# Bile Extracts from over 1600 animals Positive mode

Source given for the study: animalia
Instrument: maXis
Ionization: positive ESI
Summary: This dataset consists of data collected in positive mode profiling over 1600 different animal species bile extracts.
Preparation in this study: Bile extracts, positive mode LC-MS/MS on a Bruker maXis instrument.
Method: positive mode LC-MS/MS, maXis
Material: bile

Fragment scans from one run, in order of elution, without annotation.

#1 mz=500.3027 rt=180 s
157.1022 15
157.1328 36
183.1471 11
185.0941 18
185.1304 21
197.1277 10
201.1219 14
213.0884 10
229.1535 100
230.1574 11

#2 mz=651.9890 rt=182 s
120.0865 9
201.1228 12
203.1078 9
215.1371 10
229.1510 11
245.1149 17
279.1363 12
475.9566 100
476.9576 13
650.3630 9

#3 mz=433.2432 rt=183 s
116.0732 22
120.0815 100
143.1185 52
157.1331 16
159.0791 18
171.1111 21
173.1318 17
201.1206 29
215.1404 20
263.1400 40

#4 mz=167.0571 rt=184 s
103.0557 14
104.0608 11
115.0528 56
133.0140 35
142.0671 31
145.0788 13
149.0451 23
151.0251 100
152.0295 20
167.0591 75

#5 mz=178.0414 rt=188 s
149.0630 12
154.9839 11
160.9426 13
167.0540 41
168.0600 17
169.0367 100
170.0316 11
171.0242 22
172.0318 17
173.0003 15

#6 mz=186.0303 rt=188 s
110.0690 8
130.0866 12
133.0168 11
149.0464 26
151.0269 17
167.0094 7
167.0569 70
168.0576 9
169.0362 100
170.0387 11

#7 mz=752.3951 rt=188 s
147.0792 12
219.1502 18
227.1025 7
244.1292 100
245.1303 8
247.1430 42
248.1477 5
346.2074 18
347.2172 6
407.1850 12

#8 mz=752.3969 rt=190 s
120.0849 16
147.0782 12
219.1471 20
227.1081 13
244.1312 100
245.1283 20
247.1464 63
346.2173 13
407.1938 20
750.3542 16

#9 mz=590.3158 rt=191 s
136.0783 28
171.1526 29
185.1290 28
187.1089 30
197.1329 28
199.1455 28
201.1248 34
229.1161 25
229.1575 28
263.1376 100

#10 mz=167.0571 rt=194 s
102.9749 6
115.0081 7
115.0555 100
116.0576 5
120.0830 12
133.0105 5
140.0547 10
142.0668 37
151.0263 26
167.0596 6

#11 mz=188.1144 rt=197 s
110.0257 11
113.1122 10
130.0858 18
131.0849 9
133.0153 22
147.1143 21
149.0459 27
157.0979 10
167.0542 43
169.0375 100

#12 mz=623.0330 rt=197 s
331.9552 14
393.9697 24
413.9761 15
415.9726 17
455.9870 21
475.9926 24
477.9874 35
540.0054 100
558.0161 32
623.0314 96

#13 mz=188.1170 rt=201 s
110.0234 27
113.1108 27
129.1032 16
130.0891 100
147.1156 33
151.0282 11
158.0978 14
167.0594 27
169.0379 55
170.0369 17

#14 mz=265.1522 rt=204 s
127.0893 23
129.1016 23
141.1015 22
147.1119 23
156.1064 36
158.0951 33
175.1172 37
201.1235 100
215.1137 19
244.1684 25

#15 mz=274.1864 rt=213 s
112.0778 15
116.0702 20
129.1013 29
130.0904 59
136.0781 25
147.1181 36
158.0941 32
175.1210 100
185.1071 14
274.1830 19

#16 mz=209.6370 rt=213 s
110.0730 20
112.0873 26
116.0707 22
120.0821 66
129.0997 37
130.0904 51
147.1156 41
158.0936 46
175.1183 100
187.1118 20

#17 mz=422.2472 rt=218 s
120.0831 14
129.1026 15
179.1173 12
195.1487 43
225.1238 19
241.1543 100
243.1735 18
338.2054 65
339.2090 12
368.2165 14

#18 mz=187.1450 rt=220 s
110.0737 41
129.1031 36
130.0868 100
131.0925 11
147.1145 41
159.0885 16
171.0779 19
175.1178 10
184.0869 13
185.0713 18

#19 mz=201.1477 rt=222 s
110.0693 13
116.0729 22
120.0821 20
129.1025 17
130.0891 10
156.1174 11
158.0924 21
175.1208 100
176.1234 16
185.0721 26

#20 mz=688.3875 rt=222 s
173.1293 71
201.1250 100
215.1394 20
229.1194 21
243.1342 35
246.1442 28
294.1446 22
314.2058 29
357.1761 20
358.1610 26

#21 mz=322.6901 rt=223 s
120.0821 12
129.1032 7
175.1204 10
197.9683 48
199.9661 31
201.1238 14
276.8858 64
278.8830 100
279.8887 8
280.8826 10

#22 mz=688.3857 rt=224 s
173.1300 72
201.1242 100
215.1404 28
229.1174 29
243.1337 48
246.1437 38
294.1458 20
314.2082 36
357.1768 22
358.1613 26

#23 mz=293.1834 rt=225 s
129.1039 44
141.1032 17
147.1162 11
156.1039 21
183.1504 13
201.1231 58
209.1340 11
226.1548 14
229.1550 100
230.1569 12

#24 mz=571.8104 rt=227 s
138.0562 100
202.0531 43
213.1605 39
219.0800 83
229.1557 85
277.0843 29
284.1220 27
324.1570 39
348.1218 84
423.2236 42

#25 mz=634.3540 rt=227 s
120.0832 54
186.0877 22
186.1248 39
191.1191 39
214.1203 21
219.1130 79
285.1539 19
333.1535 100
334.1558 17
404.2285 21

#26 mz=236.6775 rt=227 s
110.0715 28
120.0841 20
129.1038 100
130.0877 74
147.1142 52
157.1005 18
158.0986 14
175.1189 35
199.1814 40
227.1091 22

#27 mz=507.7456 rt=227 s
128.1467 34
129.1022 18
136.0766 28
173.1680 26
175.1202 12
201.1245 100
229.1184 15
230.1470 13
263.1400 33
294.1480 13

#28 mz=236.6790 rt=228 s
110.0737 32
120.0869 22
129.1053 95
130.0529 18
130.0889 100
147.1149 49
156.0792 18
175.1174 46
185.1657 16
199.1837 34

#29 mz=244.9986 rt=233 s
118.0425 98
120.0827 36
129.1029 65
130.0891 36
137.0605 53
166.0290 37
175.1187 30
216.9525 100
217.9620 32
245.0016 39

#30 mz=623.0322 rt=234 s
268.1668 15
393.9702 19
413.9753 14
455.9873 17
475.9944 23
477.9894 37
540.0062 100
541.0109 14
558.0146 35
623.0318 97

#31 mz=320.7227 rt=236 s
120.0829 8
129.1037 21
130.0886 14
143.1196 28
147.1159 25
185.1673 10
199.1828 11
226.1572 14
244.1660 100
245.1681 16

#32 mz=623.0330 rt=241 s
393.9705 23
413.9762 13
415.9699 12
455.9866 19
475.9909 22
477.9893 41
540.0057 100
541.0070 11
558.0167 34
623.0319 87

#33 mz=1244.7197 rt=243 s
480.2779 51
481.2811 16
482.2860 11
498.2873 77
499.2899 24
500.2923 11
995.5726 100
996.5769 64
997.5789 41
998.5854 17

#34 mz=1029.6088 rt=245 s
156.0338 4
464.2811 34
465.2855 12
482.2899 4
494.2912 100
495.2953 30
496.2932 9
512.3028 14
513.3052 5
530.3122 7

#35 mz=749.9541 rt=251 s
201.1648 2
208.0649 2
339.2676 4
464.2809 100
465.2852 29
466.2828 10
467.2834 2
482.2919 11
483.2953 4
500.3016 3

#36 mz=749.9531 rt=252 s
201.1653 2
208.0652 2
339.2676 4
464.2818 100
465.2855 31
466.2834 9
467.2864 2
482.2927 12
483.2957 3
500.3034 2

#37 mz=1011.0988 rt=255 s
464.2816 100
465.2859 32
466.2821 12
478.2963 9
482.2927 49
483.2948 13
500.3040 16
522.2849 69
523.2877 16
999.6093 11

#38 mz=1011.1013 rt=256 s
464.2804 100
465.2827 31
466.2836 9
478.2972 9
482.2934 43
483.2947 11
500.3006 16
522.2869 63
523.2877 20
999.6069 10

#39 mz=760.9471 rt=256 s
464.2810 100
465.2849 31
466.2831 9
482.2900 14
486.2632 18
487.2675 7
504.2712 22
505.2760 6
522.2841 48
523.2830 15

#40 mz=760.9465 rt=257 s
464.2804 100
465.2848 29
466.2854 10
482.2962 12
486.2619 21
487.2685 8
504.2726 25
505.2789 10
522.2850 52
523.2878 16

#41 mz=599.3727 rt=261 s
100.0553 11
100.0782 58
189.1625 11
201.1666 28
208.0583 16
288.1205 14
321.2560 11
339.2614 20
464.2796 100
465.2822 35

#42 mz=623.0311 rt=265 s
331.9529 12
393.9706 22
413.9763 16
415.9710 13
455.9890 22
475.9938 23
477.9895 36
540.0051 100
558.0174 36
623.0320 94

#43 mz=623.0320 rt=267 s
393.9703 26
413.9773 16
415.9715 13
455.9866 20
475.9945 22
477.9882 44
540.0065 100
541.0095 13
558.0157 35
623.0319 98

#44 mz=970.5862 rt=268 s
247.2138 5
265.2256 4
464.2824 100
465.2858 31
466.2835 9
482.2931 37
483.2935 11
484.2746 3
500.2976 14
501.3080 3

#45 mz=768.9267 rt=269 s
339.2730 5
464.2808 100
465.2850 30
466.2807 10
482.2925 13
486.2602 5
502.2316 7
504.2771 8
522.2867 24
523.2888 7

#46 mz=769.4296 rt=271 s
339.2499 4
464.2805 100
465.2880 27
466.2868 10
482.2889 10
486.2670 6
504.2755 13
505.2794 4
522.2823 30
523.2837 10

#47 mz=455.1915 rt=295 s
143.0889 3
145.1039 5
185.0741 28
207.1105 3
213.0669 33
243.1231 4
280.1454 100
281.1463 17
308.1325 8
337.2766 4

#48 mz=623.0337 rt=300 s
393.9700 22
413.9756 15
415.9682 12
455.9878 18
475.9974 23
477.9897 37
540.0067 100
541.0042 12
558.0165 29
623.0310 84

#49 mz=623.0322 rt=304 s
393.9720 21
413.9766 17
415.9733 13
455.9867 20
475.9943 20
477.9904 42
540.0048 99
541.0070 12
558.0152 32
623.0314 100

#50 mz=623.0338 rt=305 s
331.9529 15
393.9716 19
413.9806 14
415.9723 13
455.9890 21
475.9955 20
477.9866 45
540.0040 96
558.0129 34
623.0322 100

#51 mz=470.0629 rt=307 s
130.0459 8
365.2731 9
400.9850 23
401.9842 8
402.9627 18
417.0186 31
418.0121 8
418.9938 100
419.9974 39
420.9933 31

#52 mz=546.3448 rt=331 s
147.1168 31
184.0751 40
213.1635 32
255.2104 31
377.3200 26
395.3298 100
396.3367 29
413.3394 100
414.3471 39
475.2856 41

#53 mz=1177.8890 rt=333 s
339.2686 3
340.2732 1
357.2769 100
358.2807 27
359.2861 3
375.2876 14
376.2937 3
393.2981 1
785.5941 2

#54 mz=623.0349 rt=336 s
351.9622 11
393.9695 19
413.9738 15
415.9741 13
455.9822 18
475.9965 22
477.9911 37
540.0062 92
558.0162 28
623.0331 100

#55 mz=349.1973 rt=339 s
105.0730 10
107.0476 10
126.0242 8
143.0883 15
159.1130 11
179.1530 8
200.1416 10
329.2531 9
331.3017 8
349.1956 100

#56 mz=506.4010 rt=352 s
104.1087 100
105.1154 6
116.1066 6
124.9988 6
132.1020 9
140.0643 4
184.0739 88
185.0763 7
196.0765 17
506.4030 50

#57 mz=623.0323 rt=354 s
184.0740 100
393.9713 20
413.9767 15
415.9688 15
455.9901 16
475.9877 20
477.9887 32
540.0063 96
558.0198 30
623.0333 91

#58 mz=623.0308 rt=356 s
184.0733 21
327.0776 15
393.9725 21
415.9702 20
455.9878 20
475.9947 21
477.9879 40
540.0051 100
558.0121 29
623.0320 95

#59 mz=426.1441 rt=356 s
100.0771 100
101.0819 9
153.0699 5
169.0798 4
229.1095 3
233.0340 7
251.0474 4
327.0763 68
328.0817 13
423.3032 3

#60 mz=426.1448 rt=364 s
95.0903 6
100.0795 100
101.0746 6
121.1009 8
145.1065 6
184.0768 8
233.0232 6
233.0432 10
327.0756 76
328.0807 8

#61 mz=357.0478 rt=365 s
106.0879 10
268.9803 13
285.0089 17
324.9859 27
327.0808 7
340.3564 11
341.0210 11
342.9986 100
343.9990 28
344.9971 18

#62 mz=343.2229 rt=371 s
105.0324 6
152.0634 11
153.0712 16
163.0817 5
233.0376 26
234.0377 8
251.0496 16
265.1702 5
327.0773 100
328.0821 28

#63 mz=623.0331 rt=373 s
393.9708 27
413.9781 13
415.9699 19
455.9829 19
475.9874 21
477.9895 39
540.0049 100
541.0111 13
558.0174 36
623.0333 100

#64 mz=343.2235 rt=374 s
119.0888 9
133.1049 10
152.0638 11
153.0713 17
163.0815 10
181.1021 11
233.0358 31
251.0180 12
327.0807 100
328.0793 10

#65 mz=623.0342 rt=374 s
351.9570 13
393.9681 30
413.9770 20
415.9720 16
455.9878 27
475.9929 22
477.9877 38
540.0067 100
558.0154 34
623.0314 81

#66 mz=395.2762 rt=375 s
105.0485 8
145.0995 8
147.1135 12
151.0687 9
157.1031 8
307.3004 9
377.2825 8
393.2521 19
393.3557 8
395.2716 100

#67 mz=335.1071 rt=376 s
95.0900 7
105.0667 4
149.0243 100
150.0286 8
169.1051 4
173.1331 4
184.0720 4
271.1011 4
299.1192 14
300.1241 6

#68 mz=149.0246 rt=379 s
109.0344 2
111.0402 8
112.0467 2
121.0000 4
121.0297 83
122.0330 7
149.0236 100

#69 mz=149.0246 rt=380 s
111.0475 7
121.0308 92
122.0347 12
149.0249 100

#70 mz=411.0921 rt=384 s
130.0502 25
163.1474 14
225.0392 27
226.0428 50
227.0404 53
228.0364 30
301.0605 15
302.0619 18
376.3269 16
411.0954 100

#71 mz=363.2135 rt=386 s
95.0866 6
108.0185 4
126.0237 28
155.0850 6
188.1485 5
235.1679 5
295.1375 4
325.2132 4
361.2348 5
363.2082 100

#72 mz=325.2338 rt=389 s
133.0998 27
152.0626 51
153.0704 55
167.0254 15
215.0274 26
228.0951 40
233.0374 100
251.0484 66
303.1841 27
325.2303 75

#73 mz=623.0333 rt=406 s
393.9670 17
413.9711 16
415.9744 14
455.9842 24
475.9942 21
477.9854 37
540.0046 100
541.0014 11
558.0181 28
623.0331 94

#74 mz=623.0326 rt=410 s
165.0913 15
393.9723 28
415.9716 19
455.9858 22
475.9922 20
477.9904 38
540.0048 100
541.0089 17
558.0167 34
623.0322 95

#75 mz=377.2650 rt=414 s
95.0875 8
119.0849 9
126.0228 8
131.0847 15
171.1167 8
184.0730 100
185.1325 7
203.1778 12
287.2287 12
377.2677 20

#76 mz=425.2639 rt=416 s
121.1009 35
125.0005 19
145.0965 26
149.0258 36
184.0773 47
235.1918 17
255.2331 18
325.2069 18
423.3172 38
425.2609 100

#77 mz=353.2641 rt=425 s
100.0839 4
125.1204 4
167.0258 9
184.0744 8
234.2261 4
245.1727 4
313.2015 4
331.2138 5
332.2201 5
353.2665 100

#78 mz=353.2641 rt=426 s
109.1031 7
121.1001 4
147.1218 6
167.0205 4
187.1180 4
313.1856 5
331.2098 8
332.2219 5
351.2794 6
353.2601 100

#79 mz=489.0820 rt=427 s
149.0255 100
172.9564 24
174.9514 17
190.9673 32
192.9608 26
245.0135 66
245.0775 48
247.0092 38
299.1260 97
487.3393 21

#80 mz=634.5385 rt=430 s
282.2768 1
301.1445 2
304.2597 32
305.2632 6
353.2644 100
354.2688 22
355.2664 2

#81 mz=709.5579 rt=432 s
353.2644 37
354.2681 8
379.2793 100
380.2834 23
381.2863 4

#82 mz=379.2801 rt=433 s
100.0800 5
124.9956 4
147.1209 5
163.1076 4
180.1367 3
184.0733 26
363.3060 3
377.2378 9
377.2714 8
379.2803 100

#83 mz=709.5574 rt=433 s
184.0741 2
350.2107 1
353.2649 40
354.2664 8
379.2798 100
380.2833 22
381.2872 3

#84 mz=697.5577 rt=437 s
353.2649 86
354.2674 23
355.2588 2
365.2693 5
367.2794 100
368.2834 20
369.2127 5
369.2565 2
369.2898 4
379.2801 3

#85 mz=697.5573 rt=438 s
184.0723 7
350.3026 6
351.2694 5
353.2633 81
354.2635 20
365.2638 7
367.2803 100
368.2865 22
369.2863 4
379.2878 4

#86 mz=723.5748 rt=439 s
184.0711 6
365.2646 8
367.1877 3
367.2788 49
368.2824 12
379.2802 100
380.2804 19
381.2912 4
395.3141 2
542.4923 3

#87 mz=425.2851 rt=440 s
147.1098 3
149.0243 20
150.0190 4
158.9804 7
159.1184 3
160.9741 6
173.9992 4
184.0739 4
422.2904 4
425.2858 100

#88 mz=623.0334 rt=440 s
393.9699 20
413.9709 13
415.9755 16
455.9842 17
475.9910 26
477.9878 39
540.0054 98
541.0101 12
558.0205 26
623.0297 100

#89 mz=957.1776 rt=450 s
149.0251 100
184.0741 13
205.0855 12
245.0793 19
299.1233 8
417.0228 19
419.0222 10
489.0821 47
490.0830 12
491.0805 23

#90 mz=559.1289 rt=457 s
223.0612 4
225.0421 8
227.0370 5
287.0082 5
299.0623 5
300.0662 4
301.0613 9
357.0671 8
358.0625 3
559.1290 100

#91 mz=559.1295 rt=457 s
223.0610 8
224.0651 4
225.0490 12
227.0358 5
285.0044 5
287.0052 6
300.0595 5
301.0583 9
357.0552 5
559.1287 100

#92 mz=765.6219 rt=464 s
184.0741 17
381.2978 36
382.3007 9
403.3198 5
404.3134 4
405.3098 7
406.2972 3
407.3105 100
408.3154 22
409.3207 7

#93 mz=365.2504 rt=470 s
95.0877 17
105.0661 10
109.1049 16
121.1019 9
131.0883 12
133.1027 19
145.1028 27
147.1205 17
149.0255 100
159.1219 27

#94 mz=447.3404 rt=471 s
365.2376 5
381.2965 5
428.3860 7
445.3577 15
447.3435 100

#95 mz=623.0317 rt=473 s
331.9540 13
393.9742 25
413.9770 12
415.9711 12
455.9870 20
475.9892 22
477.9911 34
540.0081 100
558.0139 30
623.0314 88

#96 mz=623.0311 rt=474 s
331.9537 12
393.9698 26
413.9779 13
415.9696 15
455.9875 18
475.9927 32
477.9909 40
540.0062 95
558.0176 30
623.0339 100

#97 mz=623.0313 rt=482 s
351.9561 14
393.9692 26
413.9793 18
415.9745 15
475.9938 22
477.9899 49
540.0043 100
541.0128 14
558.0139 31
623.0338 82

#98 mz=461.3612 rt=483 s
109.1020 4
136.1284 4
167.0616 6
184.0658 6
347.2330 5
361.2762 6
459.3431 10
459.3799 6
459.4443 4
461.3573 100

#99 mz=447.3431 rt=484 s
122.9860 6
184.0760 6
201.0994 6
207.0085 6
247.2202 6
444.4349 7
445.2796 9
445.3260 27
445.3669 23
447.3411 100

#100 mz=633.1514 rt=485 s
184.0725 5
223.0597 4
225.0475 6
301.0559 5
355.0701 4
356.0738 4
357.0649 8
358.0666 4
631.4572 6
633.1487 100
